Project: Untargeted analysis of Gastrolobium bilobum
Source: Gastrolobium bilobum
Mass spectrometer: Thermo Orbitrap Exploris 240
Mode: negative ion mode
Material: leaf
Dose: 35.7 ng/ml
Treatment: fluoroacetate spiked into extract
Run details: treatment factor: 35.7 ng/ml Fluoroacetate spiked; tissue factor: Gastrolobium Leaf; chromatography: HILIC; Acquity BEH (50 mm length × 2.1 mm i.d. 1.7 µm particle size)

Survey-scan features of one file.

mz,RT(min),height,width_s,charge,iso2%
189.8525,1.59,5.7e4,3,-,-
327.8592,1.59,5.4e4,2,-,-
80.0016,1.59,4.8e4,2,-,-
68.0016,1.59,1.1e5,3,-,-
66.0098,1.59,9.0e4,4,-,-
317.0465,1.59,4.9e4,3,-,-
388.8413,1.59,4.8e4,4,-,-
339.8383,1.59,5.9e5,7,-,-
155.8742,1.59,2.2e5,7,-,-
225.0616,1.59,1.6e5,4,-,-
147.0663,1.59,1.3e5,3,-,-
343.0458,1.59,9.7e4,3,-,-
325.8622,1.59,9.3e4,7,-,-
203.9368,1.59,8.4e4,4,-,-
315.0505,1.59,6.3e4,3,-,-
190.8884,1.59,6.3e4,5,-,-
230.7663,1.59,5.6e4,8,-,-
184.9843,1.59,5.5e4,3,-,-
180.9731,1.59,5.4e4,2,-,-
438.1256,1.60,1.2e5,1,-,-
161.0456,1.60,1.0e5,4,-,-
378.1405,1.60,4.2e5,1,-,-
183.9919,1.60,3.0e5,31,-,-
395.1309,1.60,2.9e5,1,-,-
368.1119,1.60,2.7e5,1,-,-
188.9416,1.60,1.9e5,5,-,-
332.1353,1.60,1.9e5,1,-,-
411.1066,1.60,1.3e5,1,-,-
123.9021,1.60,9.3e4,10,-,-
351.0796,1.60,9.0e4,1,-,-
421.1353,1.60,8.6e4,1,-,-
446.1278,1.60,8.3e4,1,-,-
175.9418,1.60,8.3e4,5,-,-
197.8522,1.60,7.8e4,1,-,-
243.0554,1.60,7.8e4,3,-,-
137.9867,1.60,5.7e4,6,-,-
335.8910,1.60,1.7e5,8,-,-
227.0592,1.60,9.3e4,3,-,-
370.1091,1.60,8.9e4,1,-,-
274.8903,1.60,6.3e4,4,-,-
142.9446,1.60,5.4e4,3,-,-
179.0561,1.60,3.6e5,3,-,-
138.8601,1.60,2.0e5,8,-,-
267.9529,1.60,6.3e4,3,-,-
239.9030,1.60,6.2e4,3,-,-
63.9926,1.60,5.4e4,1,-,-
341.1091,1.61,1.9e5,1,-,-
244.9854,1.61,1.2e5,14,-,-
210.0772,1.61,7.7e4,1,-,-
379.1441,1.61,7.0e4,1,-,-
149.0456,1.61,6.8e4,2,-,-
202.9290,1.61,6.4e4,7,-,-
228.0878,1.61,6.1e4,2,-,-
174.9560,1.61,5.6e4,2,-,-
212.9792,1.61,1.8e5,14,-,-
324.0604,1.61,1.0e5,1,-,-
313.1142,1.61,6.8e4,3,-,-
334.0896,1.61,6.6e4,1,-,-
234.7614,1.61,6.4e4,5,-,-
358.0993,1.61,4.2e5,1,1,-
344.9790,1.61,1.1e5,14,-,-
301.0699,1.61,5.4e4,1,-,-
395.0941,1.61,5.3e4,1,-,-
111.0087,1.61,5.3e4,3,-,-
178.8152,1.61,5.2e4,4,-,-
197.0666,1.61,6.1e5,1,-,-
233.9361,1.61,3.1e5,6,-,-
299.9191,1.61,1.5e5,7,-,-
249.9422,1.61,1.2e5,4,-,-
409.0964,1.61,1.0e5,1,-,-
192.8407,1.61,5.8e4,1,-,-
151.0612,1.62,4.0e5,1,-,-
116.9285,1.62,2.7e5,6,-,-
68.9957,1.62,1.6e5,7,-,-
326.9034,1.62,1.4e5,6,-,-
248.9218,1.62,1.1e5,5,-,-
157.9314,1.62,1.0e5,3,-,-
139.0037,1.62,9.0e4,1,-,-
168.9894,1.62,9.0e4,7,-,-
195.0511,1.62,6.3e4,3,-,-
195.9057,1.62,6.3e4,1,-,-
173.0045,1.62,5.9e4,9,-,-
168.8362,1.62,3.1e5,6,-,-
214.0568,1.62,3.0e5,2,-,-
496.1308,1.62,2.9e5,1,1,-
194.9058,1.62,2.6e5,4,-,-
479.1408,1.62,2.5e5,1,1,-
265.0541,1.62,2.1e5,1,-,-
318.9798,1.62,1.6e5,10,-,-
174.8286,1.62,1.3e5,4,-,-
142.9818,1.62,1.0e5,4,-,-
96.9696,1.62,7.5e4,4,-,-
433.1353,1.62,6.9e4,1,-,-
394.8909,1.62,6.4e4,4,-,-
191.0562,1.62,6.1e4,8,-,-
240.8708,1.62,5.5e4,7,-,-
469.1118,1.62,4.0e5,1,1,23
185.9474,1.62,1.1e5,5,-,-
143.9520,1.62,8.0e4,5,-,-
609.1469,1.62,6.4e4,1,-,-
236.8304,1.62,5.3e4,2,-,-
233.9298,1.62,4.4e5,7,-,-
269.0546,1.62,2.7e5,1,-,-
273.8911,1.62,1.5e5,4,-,-
129.9364,1.62,1.4e5,5,-,-
296.0736,1.62,1.3e5,1,-,-
177.9032,1.62,1.1e5,3,-,-
223.9085,1.62,1.0e5,1,-,-
217.0360,1.62,6.9e4,2,-,-
194.9886,1.62,5.9e4,10,-,-
118.9926,1.63,3.1e5,15,-,-
173.9261,1.63,2.5e5,7,-,-
126.9051,1.63,9.6e4,2,-,-
271.0516,1.63,8.7e4,1,-,-
210.9312,1.63,6.0e4,3,-,-
129.9758,1.63,5.6e4,7,-,-
172.9579,1.63,5.0e4,4,-,-
170.8332,1.63,5.2e5,5,-,-
144.9235,1.63,4.0e5,4,-,-
100.9336,1.63,4.0e5,4,-,-
300.0937,1.63,2.8e5,1,-,-
172.8302,1.63,2.7e5,6,-,-
185.0222,1.63,1.7e5,5,-,-
192.9287,1.63,1.2e5,7,-,-
175.0612,1.63,1.0e5,2,-,-
210.9692,1.63,8.8e4,2,-,-
208.9347,1.63,8.5e4,1,-,-
140.9861,1.63,5.6e4,1,-,-
101.9338,1.63,5.4e4,3,-,-
348.8591,1.63,5.1e4,2,-,-
126.8811,1.63,1.3e5,1,-,-
102.9568,1.63,1.1e5,1,-,-
351.0908,1.63,8.8e4,1,-,-
190.9343,1.63,4.7e4,2,-,-
191.8551,1.63,4.5e5,1,-,-
90.9998,1.63,4.0e5,1,-,-
172.8678,1.63,3.8e5,7,-,-
185.8657,1.63,2.4e5,1,-,-
144.9774,1.63,1.1e5,6,-,-
127.0262,1.63,1.1e5,1,-,-
143.8653,1.63,9.2e4,1,-,-
159.8786,1.63,7.9e4,1,-,-
248.8871,1.63,7.5e4,7,-,-
183.8484,1.63,7.2e4,1,-,-
184.9928,1.63,6.3e4,1,-,-
174.9075,1.63,5.9e4,1,-,-
315.8335,1.64,5.9e5,1,-,-
170.8708,1.64,5.3e5,7,-,-
213.8798,1.64,4.8e5,1,-,-
171.8315,1.64,4.7e5,1,-,-
359.8771,1.64,1.4e5,1,-,-
296.9815,1.64,1.4e5,7,-,-
173.8288,1.64,1.3e5,1,-,-
321.9035,1.64,1.1e5,1,-,-
238.8583,1.64,8.8e4,1,-,-
317.8301,1.64,5.9e5,1,-,-
319.8264,1.64,1.7e5,1,-,-
215.8766,1.64,1.6e5,2,-,-
234.8508,1.64,1.3e5,0,-,-
91.0071,1.64,4.0e5,1,-,-
265.8862,1.64,2.1e5,1,-,-
192.9001,1.64,1.3e5,1,-,-
222.8425,1.64,1.3e5,0,-,-
91.0091,1.64,1.9e5,1,-,-
239.0773,1.64,1.5e5,3,-,-
161.8499,1.64,6.4e5,1,-,-
163.8469,1.64,5.8e5,1,-,-
183.8346,1.64,5.0e5,1,-,-
91.0075,1.64,4.2e5,1,-,-
211.8309,1.64,3.9e5,1,-,-
127.8704,1.64,3.2e5,1,-,-
218.9654,1.64,2.9e5,2,-,-
177.8449,1.64,2.2e5,1,-,-
213.8893,1.64,1.4e5,1,-,-
125.8732,1.65,5.2e5,1,-,-
94.9250,1.65,4.9e5,2,-,-
223.9001,1.65,3.5e5,1,-,-
221.9029,1.65,5.6e5,1,-,-
234.0539,1.65,2.8e5,1,-,-
92.9280,1.65,6.3e5,1,-,-
162.8349,1.65,2.6e5,1,-,-
170.8480,1.66,4.0e5,1,-,-
285.8142,1.66,6.2e5,1,-,-
134.8947,1.66,6.2e5,1,-,-
227.0545,1.66,5.1e5,2,-,-
156.8658,1.66,4.6e5,1,-,-
70.9461,1.66,3.4e5,1,-,-
140.9759,1.66,3.1e5,1,-,-
142.9729,1.66,2.1e5,1,-,-
168.8320,1.66,1.8e5,1,-,-
267.8478,1.66,5.4e5,1,-,-
223.8396,1.66,4.1e5,1,-,-
222.8506,1.66,3.7e5,1,-,-
220.8537,1.66,4.7e5,2,-,-
151.8742,1.66,3.4e5,1,-,-
184.8684,1.66,3.0e5,1,-,-
184.8772,1.66,2.9e5,1,-,-
163.8974,1.67,5.1e5,1,-,-
226.9966,1.67,2.6e5,1,-,-
227.0605,1.67,5.3e5,2,-,-
110.8990,1.67,5.2e5,1,-,-
191.0197,1.67,4.2e5,2,-,-
100.9336,1.67,3.5e5,1,-,-
116.9285,1.67,2.8e5,1,-,-
136.8630,1.68,4.3e5,1,-,-
118.9307,1.68,2.2e5,1,-,-
370.8148,1.68,1.9e5,0,-,-
632.7277,1.69,1.6e5,2,-,-
717.6889,1.69,5.8e4,1,-,-
802.6494,1.69,4.9e4,1,-,-
886.6116,1.69,4.9e4,1,-,-
550.7648,1.69,1.7e5,2,-,-
467.1672,1.69,6.4e4,1,-,-
548.7664,1.69,3.8e5,2,-,-
759.6697,1.69,7.9e4,1,1,-
884.6114,1.69,4.7e4,1,-,-
716.6890,1.70,9.1e4,2,-,-
801.6493,1.70,8.5e4,1,-,-
800.6505,1.70,7.8e4,1,-,-
758.6703,1.70,7.0e4,1,-,-
266.9501,1.70,6.3e4,2,-,-
384.8404,1.70,5.2e4,2,-,-
634.7259,1.70,8.5e4,2,-,-
80.0016,1.71,4.7e4,3,-,-
479.1406,1.71,2.1e5,1,1,-
100.9050,1.71,6.1e4,2,-,-
456.7737,1.71,5.3e4,2,-,-
98.9068,1.71,1.2e5,1,-,-
288.8511,1.71,5.9e4,1,-,-
538.7376,1.71,5.0e4,1,-,-
223.7982,1.71,4.7e4,1,-,-
370.8148,1.72,1.1e5,1,-,-
448.8309,1.72,1.1e5,1,-,-
454.7763,1.72,8.5e4,1,-,-
532.7925,1.72,6.1e4,1,-,-
238.9654,1.72,6.0e4,1,-,-
286.8535,1.72,1.7e5,1,-,-
157.8720,1.72,1.3e5,7,-,-
68.9954,1.72,8.3e4,1,-,-
123.9019,1.72,7.6e4,1,-,-
100.9335,1.72,2.7e5,1,-,-
196.9469,1.72,1.8e5,2,-,-
364.8697,1.72,1.7e5,4,-,-
462.1650,1.72,1.6e5,1,1,-
442.8129,1.72,8.1e4,1,-,-
354.8410,1.72,7.0e4,2,-,-
288.0836,1.72,6.3e4,1,-,-
182.9992,1.72,6.3e4,2,-,-
438.8025,1.72,5.1e4,2,-,-
358.8512,1.72,1.3e5,4,-,-
195.0511,1.72,1.2e5,1,-,-
89.0244,1.73,6.1e5,17,-,-
280.9084,1.73,2.3e5,4,-,-
446.1911,1.73,8.8e4,1,-,-
327.1297,1.73,8.7e4,1,-,-
182.0320,1.73,5.7e4,1,-,-
272.8769,1.73,5.0e4,2,-,-
203.0224,1.73,2.8e5,1,1,-
165.0225,1.73,8.0e4,4,-,-
201.0382,1.73,6.6e4,1,-,-
270.8796,1.73,6.4e4,4,-,-
272.0177,1.73,7.6e4,1,-,-
254.0671,1.73,5.2e4,1,-,-
249.0954,1.73,9.3e4,1,-,-
172.8679,1.73,8.4e4,2,-,-
356.8387,1.73,5.0e4,1,-,-
133.0506,1.74,4.0e5,4,1,-
170.8708,1.74,1.3e5,3,-,-
239.0665,1.74,9.2e4,1,-,-
218.0304,1.74,7.8e4,2,-,-
553.1563,1.74,6.7e4,1,-,-
146.0346,1.74,6.1e4,2,-,-
185.0222,1.74,5.1e4,4,-,-
279.0834,1.74,3.9e5,1,1,-
296.0736,1.74,3.4e5,1,-,-
347.0709,1.74,2.5e5,1,-,-
243.0622,1.74,1.9e5,1,-,-
143.0461,1.74,1.7e5,1,-,-
160.8421,1.74,1.3e5,2,-,-
421.1353,1.74,4.4e5,1,1,-
100.9336,1.74,4.4e5,5,-,-
144.9234,1.74,3.8e5,5,-,-
411.1064,1.74,2.5e5,1,1,33
385.1351,1.74,8.1e4,1,-,-
182.8967,1.74,6.0e4,9,-,-
158.0459,1.74,4.8e4,7,-,-
265.0541,1.75,2.8e5,1,-,-
68.9957,1.75,1.6e5,2,-,-
162.8392,1.75,1.3e5,2,-,-
327.1085,1.75,1.1e5,1,-,-
489.1225,1.75,9.2e4,1,-,-
232.1191,1.75,5.3e4,2,-,-
174.0772,1.75,5.0e4,2,-,-
89.0244,1.75,6.2e5,3,1,5
375.1298,1.75,8.8e4,1,-,-
315.0510,1.75,7.8e4,1,-,-
214.0569,1.75,5.1e4,1,-,-
332.8486,1.75,6.3e4,2,-,-
274.8900,1.75,8.7e4,5,-,-
371.0983,1.75,1.3e5,1,-,-
232.7639,1.75,6.2e4,5,-,-
348.8959,1.76,1.8e5,4,-,-
338.8670,1.76,6.4e4,4,-,-
315.8932,1.76,5.2e4,4,-,-
406.8543,1.76,4.7e4,1,-,-
342.8774,1.76,1.8e5,5,-,-
432.8574,1.76,8.0e4,2,-,-
300.0856,1.76,5.3e4,1,-,-
426.8387,1.76,1.2e5,4,-,-
310.1145,1.76,1.1e5,1,-,-
254.9057,1.76,7.2e4,4,-,-
341.0879,1.76,6.3e4,1,-,-
146.0347,1.76,5.2e4,1,-,-
175.0248,1.77,7.6e4,1,-,-
416.8832,1.77,9.1e4,4,-,-
145.9236,1.77,7.3e4,5,-,-
494.8262,1.77,4.9e4,4,-,-
400.8359,1.77,5.9e4,4,-,-
305.1543,1.77,5.4e4,1,-,-
264.9344,1.78,2.7e5,5,-,-
120.0316,1.78,1.9e5,3,-,-
104.9538,1.78,5.8e4,5,-,-
180.8996,1.78,1.7e5,6,-,-
350.0720,1.78,1.1e5,1,-,-
242.9997,1.78,7.5e4,3,-,-
184.9928,1.78,5.8e4,6,-,-
366.0460,1.78,5.4e4,1,-,-
251.0205,1.78,5.2e4,2,-,-
282.0844,1.78,3.5e5,1,1,-
155.8741,1.78,2.1e5,6,-,-
328.0898,1.78,5.0e4,1,-,-
434.0329,1.78,5.0e4,1,-,-
410.8647,1.78,1.9e5,9,-,-
335.8910,1.78,7.0e4,5,-,-
356.0989,1.79,2.2e5,1,-,-
210.9314,1.79,1.2e5,4,-,-
187.0975,1.79,1.1e5,1,-,-
245.9844,1.79,6.8e4,4,-,-
424.0861,1.79,5.0e4,1,-,-
116.9285,1.79,2.3e5,11,-,-
146.9660,1.79,2.0e5,2,-,-
391.1249,1.79,1.3e5,1,-,-
322.8931,1.79,5.7e4,2,-,-
102.9568,1.79,1.8e5,5,-,-
197.9631,1.79,1.6e5,3,-,-
381.0959,1.79,7.6e4,1,-,-
212.9649,1.79,5.3e4,5,-,-
187.0378,1.80,4.0e5,1,-,-
151.0612,1.80,3.5e5,1,-,-
160.0615,1.80,2.3e5,1,-,-
265.0541,1.80,1.1e5,1,-,-
192.9288,1.80,1.0e5,2,-,-
285.9086,1.80,7.3e4,7,-,-
250.9817,1.80,6.7e4,7,-,-
389.1122,1.80,6.2e4,1,-,-
273.8912,1.80,4.9e4,5,-,-
197.0666,1.80,4.3e5,1,1,-
146.9386,1.80,2.9e5,11,-,-
194.9058,1.80,2.0e5,6,-,-
123.9020,1.80,8.4e4,6,-,-
177.9032,1.80,5.0e4,9,-,-
88.0040,1.80,4.8e4,3,-,-
443.1197,1.80,2.8e5,1,-,-
316.8746,1.80,7.3e4,7,-,-
146.0347,1.80,5.7e4,3,-,-
468.8965,1.80,5.2e4,2,-,-
511.1068,1.80,5.0e4,1,-,-
384.0725,1.80,9.9e4,1,-,-
235.9536,1.80,8.6e4,3,-,-
154.9474,1.80,5.6e4,7,-,-
212.0201,1.80,5.4e4,1,-,-
234.7616,1.80,5.0e4,2,-,-
220.0826,1.81,4.1e5,1,1,-
212.9792,1.81,2.5e5,11,-,-
168.9894,1.81,1.4e5,11,-,-
227.0557,1.81,8.0e4,1,-,-
310.1146,1.81,5.5e4,1,-,-
241.0466,1.81,4.5e5,1,-,-
223.9086,1.81,7.6e4,6,-,-
254.0155,1.81,5.2e4,4,-,-
435.0908,1.81,3.5e5,1,1,-
226.9964,1.81,2.5e5,2,-,-
208.9346,1.81,2.5e5,6,-,-
173.0092,1.81,1.2e5,3,-,-
210.9692,1.81,1.1e5,2,-,-
366.0962,1.81,1.1e5,1,-,-
513.0335,1.81,9.9e4,2,-,-
163.9858,1.81,9.1e4,11,-,-
354.1407,1.81,8.4e4,1,-,-
99.0088,1.81,8.4e4,4,-,-
100.9050,1.81,5.9e4,2,-,-
245.0434,1.81,5.7e4,4,-,-
533.1511,1.81,2.6e5,2,-,-
229.9372,1.81,2.1e5,2,-,-
330.1195,1.81,1.8e5,1,-,-
523.1225,1.81,1.5e5,2,-,-
503.0786,1.81,1.1e5,2,-,-
581.0214,1.81,7.0e4,1,-,-
393.1155,1.81,7.0e4,1,-,-
525.1199,1.81,5.7e4,1,-,-
